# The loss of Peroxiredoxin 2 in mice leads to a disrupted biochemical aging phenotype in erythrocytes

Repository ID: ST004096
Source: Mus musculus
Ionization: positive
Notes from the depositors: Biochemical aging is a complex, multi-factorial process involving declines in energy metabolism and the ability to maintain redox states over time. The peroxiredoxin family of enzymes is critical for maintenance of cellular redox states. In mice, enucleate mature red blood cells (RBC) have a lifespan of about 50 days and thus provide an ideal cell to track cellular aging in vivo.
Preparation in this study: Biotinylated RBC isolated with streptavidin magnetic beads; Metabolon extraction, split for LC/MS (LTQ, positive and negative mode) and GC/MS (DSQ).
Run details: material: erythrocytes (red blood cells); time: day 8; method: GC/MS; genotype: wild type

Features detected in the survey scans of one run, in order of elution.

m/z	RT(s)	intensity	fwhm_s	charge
230.2	729	6.6e4	1	-
271.2	729	6.6e4	2	-
204.5	729	6.5e4	2	-
215.1	729	6.3e4	2	-
339.5	729	6.2e4	2	-
149.1	729	6.1e4	5	-
187.1	729	5.9e4	1	-
131.0	729	2.8e5	1	-
133.1	729	2.4e5	1	1
144.6	729	2.4e5	1	-
116.0	729	2.2e5	2	-
146.2	729	1.6e5	2	-
57.1	729	1.5e5	2	-
69.2	729	1.4e5	2	-
83.1	729	1.4e5	1	-
56.1	729	1.4e5	1	-
95.1	729	1.1e5	1	-
67.2	729	1.0e5	1	-
143.2	729	1.0e5	1	-
97.3	729	9.8e4	1	-
115.1	729	9.1e4	1	-
71.1	729	8.8e4	2	-
128.1	729	8.6e4	1	-
81.1	729	8.1e4	1	-
343.0	729	6.8e4	2	-
313.1	729	6.7e4	1	-
201.1	729	6.5e4	2	-
340.9	729	2.2e5	2	-
96.9	729	6.1e4	2	-
77.3	731	7.0e4	1	-
300.2	732	6.3e4	1	-
55.2	732	7.7e4	1	-
67.1	732	5.9e4	2	-
299.2	733	1.1e5	2	-
209.3	733	6.3e4	2	-
149.2	733	6.3e4	1	-
191.2	733	8.5e4	2	-
204.2	734	1.2e5	1	-
217.2	734	1.0e5	1	-
128.9	734	1.3e5	1	-
206.6	734	1.2e5	3	-
221.2	734	8.4e4	2	1
209.1	735	1.1e5	3	1
121.0	735	6.8e4	2	-
148.1	736	7.6e4	2	-
117.0	736	7.1e4	1	-
206.0	737	9.7e4	2	-
93.1	737	8.2e4	2	-
315.1	739	6.0e4	1	-
217.3	740	6.6e4	3	-
69.1	740	6.3e4	4	-
267.2	740	6.2e4	1	1
146.8	740	2.2e5	1	-
205.9	741	8.1e4	3	-
282.9	741	8.9e4	1	-
72.4	741	1.3e5	3	-
216.9	741	6.0e4	2	-
204.3	741	1.8e5	1	-
205.1	742	6.9e4	2	-
93.1	742	9.1e4	2	-
94.8	743	7.1e4	2	-
205.6	744	9.4e4	1	-
95.3	744	7.4e4	1	-
74.2	744	9.8e4	3	-
131.1	744	6.7e4	2	-
105.1	745	2.7e5	1	-
69.1	745	2.1e5	1	-
78.1	745	1.9e5	1	-
117.1	745	1.6e5	1	-
77.1	745	1.6e5	2	-
132.7	745	1.5e5	2	-
65.1	745	1.4e5	1	-
134.1	745	1.3e5	2	-
119.1	745	1.2e5	1	-
103.1	745	1.1e5	1	-
85.2	745	1.1e5	1	-
90.0	745	9.0e4	2	-
301.3	745	8.6e4	1	-
54.0	745	8.3e4	1	-
118.2	745	7.3e4	2	-
79.0	745	7.2e4	1	-
67.2	745	6.8e4	1	-
97.1	745	6.1e4	3	-
56.1	745	1.5e5	1	-
106.1	745	1.2e5	1	-
120.1	745	9.0e4	2	-
70.1	745	8.7e4	2	-
83.2	745	8.3e4	1	-
132.3	745	6.6e4	2	-
300.4	745	6.3e4	2	-
53.0	745	6.3e4	2	-
149.3	745	6.1e4	3	-
326.7	746	6.5e4	2	-
282.1	746	7.7e4	1	-
206.4	747	1.7e5	1	-
281.1	747	1.3e5	2	-
76.0	747	5.9e4	4	-
67.1	748	6.1e4	2	-
282.1	748	8.9e4	2	-
221.2	748	7.5e4	1	-
355.2	748	6.7e4	2	-
149.1	748	6.2e4	2	-
298.9	750	1.3e5	1	-
129.2	750	8.6e4	2	-
387.1	750	1.7e5	2	-
210.9	750	6.6e4	1	-
204.3	750	2.5e5	2	-
217.2	750	1.9e5	1	1
72.2	750	1.5e5	2	-
387.3	750	1.3e5	2	-
148.2	750	1.2e5	2	-
315.2	750	6.4e4	1	-
146.6	751	2.1e5	2	-
206.5	751	1.6e5	4	-
282.2	752	7.3e4	1	-
242.2	754	8.2e4	2	-
221.2	754	7.4e4	2	-
92.8	754	1.1e5	1	-
203.2	754	8.1e4	2	-
117.2	754	6.2e4	1	-
191.2	754	2.6e5	1	-
55.1	754	2.0e5	3	-
218.2	754	1.6e5	2	-
189.1	754	1.2e5	2	-
97.1	754	1.1e5	1	-
317.3	754	1.1e5	1	-
314.2	754	1.0e5	2	-
149.1	754	1.0e5	3	-
96.2	754	9.1e4	3	-
56.2	754	8.6e4	1	-
216.4	754	8.0e4	2	-
305.0	754	7.2e4	2	-
345.2	754	7.1e4	1	-
283.3	754	6.6e4	2	-
132.1	754	6.4e4	3	-
370.2	754	6.1e4	2	-
357.2	755	2.3e5	1	1
72.1	755	1.8e5	1	-
57.2	755	1.5e5	2	-
69.1	755	1.2e5	3	-
271.2	755	9.7e4	2	-
282.1	755	9.6e4	2	-
192.2	755	8.3e4	3	-
211.1	755	8.3e4	2	-
98.2	755	8.2e4	1	-
71.1	755	7.4e4	2	-
68.1	755	7.4e4	1	-
103.1	755	7.2e4	2	-
193.1	755	7.1e4	2	-
190.3	755	7.1e4	2	-
59.1	755	6.6e4	2	-
209.1	755	1.3e5	2	-
202.1	755	6.5e4	1	-
80.1	755	2.8e5	1	-
93.1	755	2.7e5	1	-
117.1	755	2.2e5	1	-
77.1	755	1.7e5	2	-
91.1	755	1.4e5	1	-
106.1	755	1.4e5	1	-
145.1	755	1.2e5	2	-
66.0	755	1.1e5	2	-
146.1	755	1.0e5	2	-
148.1	755	9.3e4	3	-
121.2	755	6.9e4	2	-
118.2	755	6.5e4	1	-
109.2	755	6.5e4	1	-
67.0	756	2.5e5	1	-
133.1	756	1.7e5	3	-
81.1	756	1.6e5	1	-
78.1	756	1.6e5	1	-
94.1	756	1.3e5	1	-
119.9	756	1.3e5	1	-
116.1	756	1.2e5	1	-
150.2	756	1.2e5	1	-
105.1	756	1.1e5	1	-
119.1	756	1.1e5	1	-
92.1	756	1.1e5	1	-
133.8	756	7.8e4	2	-
90.6	756	7.8e4	1	-
106.9	756	7.8e4	2	-
135.2	756	7.3e4	1	-
53.2	756	6.6e4	2	-
149.4	756	6.5e4	2	-
65.1	756	6.4e4	1	-
121.0	756	6.2e4	3	-
281.2	756	1.6e5	6	-
95.1	756	9.6e4	3	-
72.6	756	2.4e5	1	-
258.1	757	1.7e5	1	1
146.2	757	7.5e4	2	-
74.2	758	9.9e4	1	-
72.2	758	9.2e4	5	-
56.2	759	6.8e4	1	-
55.1	759	6.2e4	3	-
131.0	759	7.4e4	2	-
149.1	760	8.9e4	4	-
129.0	760	6.7e4	2	-
280.9	761	1.1e5	1	-
191.0	761	7.6e4	4	-
221.2	761	6.7e4	1	-
116.9	761	6.4e4	1	-
97.1	761	8.5e4	1	-
206.1	761	8.3e4	2	-
130.8	761	8.1e4	1	-
209.1	762	1.4e5	3	-
267.3	762	8.9e4	1	-
57.2	762	9.5e4	1	-
95.7	762	8.8e4	2	-
77.3	762	6.9e4	2	-
73.9	763	7.2e4	2	-
319.2	763	6.0e4	1	-
318.2	763	1.0e5	1	-
299.2	763	1.2e5	5	-
72.2	763	6.9e4	1	-
193.1	764	9.3e4	1	-
96.1	765	8.5e4	2	-
71.3	765	6.2e4	1	-
206.5	765	1.6e5	6	-
283.2	765	7.6e4	2	-
145.7	765	6.0e4	1	-
93.1	766	8.3e4	2	-
149.1	766	6.5e4	2	1
117.0	766	5.9e4	3	-
342.2	767	6.1e4	1	-
72.6	768	1.9e5	1	-
282.3	768	6.1e4	3	-
59.2	768	6.1e4	1	-
280.9	768	7.3e4	1	-
131.0	769	7.3e4	1	-
340.9	769	1.0e5	2	-
93.0	770	9.1e4	1	-
146.5	770	8.3e4	2	-
283.2	770	6.1e4	2	-
191.1	770	9.3e4	4	-
282.3	770	7.2e4	2	-
96.1	771	1.2e5	5	-
204.2	771	8.7e4	1	-
192.3	771	8.9e4	1	-
245.4	771	6.5e4	1	-
59.1	771	6.2e4	3	-
72.2	772	8.4e4	3	-
341.1	772	1.1e5	4	-
281.1	773	1.8e5	8	-
221.7	773	6.5e4	1	-
146.7	773	1.3e5	3	-
221.2	773	7.7e4	3	-
148.2	773	7.4e4	8	-
355.2	773	6.4e4	1	-
325.2	774	6.4e4	1	-
190.8	774	7.3e4	4	-
205.1	774	6.3e4	2	-
206.6	775	2.4e5	1	-
71.3	775	6.6e4	2	-
132.7	775	8.3e4	3	-
72.4	775	9.3e4	1	-
93.3	775	5.9e4	2	-
299.3	776	6.5e4	3	-
72.1	776	8.5e4	1	-
309.2	776	7.5e4	1	-
78.0	776	6.4e4	2	-
280.0	777	6.0e4	1	-
309.6	777	7.2e4	2	-
93.2	778	7.0e4	2	-
85.1	778	6.1e4	1	-
69.1	778	6.1e4	5	-
129.0	778	6.0e4	1	-
282.1	778	6.5e4	2	-
221.2	778	6.4e4	2	-
146.4	778	6.0e4	2	-
206.0	779	1.2e5	2	-
76.8	779	7.4e4	1	-
208.4	779	1.3e5	2	-
280.7	779	7.6e4	3	-
133.1	780	8.5e4	4	-
72.5	780	2.4e5	1	-
57.1	781	6.0e4	2	-
74.1	782	7.5e4	6	-
283.2	782	6.6e4	1	-
299.2	783	1.2e5	2	-
329.1	784	9.9e4	1	-
54.0	784	9.0e4	1	-
84.1	784	8.6e4	1	-
120.1	784	6.6e4	2	-
71.1	784	2.8e5	1	-
69.1	784	2.5e5	1	-
78.1	784	2.3e5	1	-
119.0	784	1.6e5	2	-
56.1	784	1.4e5	1	-
79.1	784	1.2e5	1	-
96.2	784	1.2e5	1	-
65.1	784	1.2e5	1	-
134.2	784	1.1e5	1	-
77.0	784	1.0e5	3	-
131.2	784	9.9e4	1	-
106.2	784	8.6e4	1	-
70.2	784	8.3e4	1	-
103.1	784	8.3e4	2	-
67.1	784	8.2e4	1	-
85.0	784	7.7e4	2	-
355.1	784	7.3e4	1	-
90.2	784	2.7e5	2	-
117.1	784	1.3e5	1	-
206.2	784	1.2e5	5	-
89.0	784	1.0e5	1	-
148.1	784	9.1e4	1	-
115.1	784	6.2e4	1	-
97.1	784	6.2e4	1	-
429.1	785	6.2e4	1	-
342.2	785	7.3e4	1	-
372.1	786	1.4e5	1	1
146.2	786	6.4e4	2	-
280.8	786	1.3e5	1	-
149.1	786	2.6e5	2	1
70.1	786	1.0e5	1	-
193.1	786	8.3e4	2	-
148.2	787	1.1e5	1	-
71.1	787	7.7e4	1	-
56.8	787	7.0e4	2	-
325.1	788	6.0e4	2	-
205.6	789	6.6e4	3	-
206.5	789	2.3e5	5	-
191.1	790	1.3e5	11	-
79.1	790	1.1e5	1	-
131.1	790	6.5e4	4	-
67.0	790	6.4e4	2	-
128.9	790	6.0e4	2	-
309.2	790	8.7e4	2	-
91.1	790	8.6e4	2	-
117.1	790	6.7e4	1	-
95.2	790	6.3e4	2	-
146.2	791	1.0e5	2	-
97.1	791	5.9e4	2	-
133.1	792	1.0e5	6	-
145.1	792	6.9e4	3	-
205.4	793	6.2e4	5	-
69.0	793	9.7e4	1	-
96.0	793	9.1e4	5	-
76.2	793	6.1e4	2	-
146.5	794	1.6e5	2	-
163.3	794	6.2e4	2	-
204.5	795	5.9e4	1	-
325.2	795	6.1e4	2	-
282.2	795	9.0e4	4	-
355.0	795	8.5e4	1	1
131.0	795	7.3e4	2	-
146.7	795	2.0e5	1	-
221.1	795	1.5e5	2	-
149.1	795	6.5e4	3	-
311.3	796	1.0e5	1	-
59.1	796	7.5e4	3	-
295.0	796	6.0e4	2	-
66.1	797	7.1e4	2	-
206.5	797	2.5e5	1	-
55.1	798	7.2e4	2	-
355.1	798	7.0e4	1	-
205.6	798	9.3e4	4	-
146.3	799	6.6e4	2	-
299.2	799	1.4e5	3	-
193.2	799	6.2e4	2	-
267.1	800	7.5e4	3	-
283.0	800	8.6e4	5	-
204.5	800	6.8e4	1	-
265.1	801	7.2e4	2	-
280.3	801	6.0e4	1	-
68.9	801	6.4e4	4	-
132.2	802	9.5e4	2	-
273.2	802	8.4e4	1	-
71.2	802	6.4e4	2	-
206.5	802	2.1e5	3	-
221.2	802	1.2e5	1	-
55.1	803	1.0e5	2	-
96.9	803	6.1e4	3	-
96.0	803	7.3e4	4	-
300.0	804	6.4e4	2	-
193.0	804	6.4e4	4	-
95.1	805	6.3e4	2	-
205.3	806	8.7e4	1	-
135.1	806	8.6e4	1	-
192.2	806	6.0e4	1	-
280.8	806	1.5e5	2	-
221.2	806	8.7e4	1	-
282.2	807	8.5e4	6	-
355.1	807	8.4e4	2	-
117.1	807	6.3e4	3	-
148.1	807	1.2e5	3	-
281.3	808	1.8e5	3	-
93.1	808	1.1e5	5	-
204.7	808	6.2e4	2	-
129.2	808	6.8e4	2	-
133.0	808	1.4e5	1	-
205.1	809	6.3e4	3	-
327.2	809	6.0e4	1	-
266.8	809	5.9e4	2	-
221.2	809	6.9e4	3	-
325.1	809	6.7e4	1	-
429.2	810	6.2e4	1	-
149.2	811	6.3e4	2	-
146.6	811	1.4e5	3	-
280.8	812	2.0e5	1	-
283.1	812	7.3e4	1	-
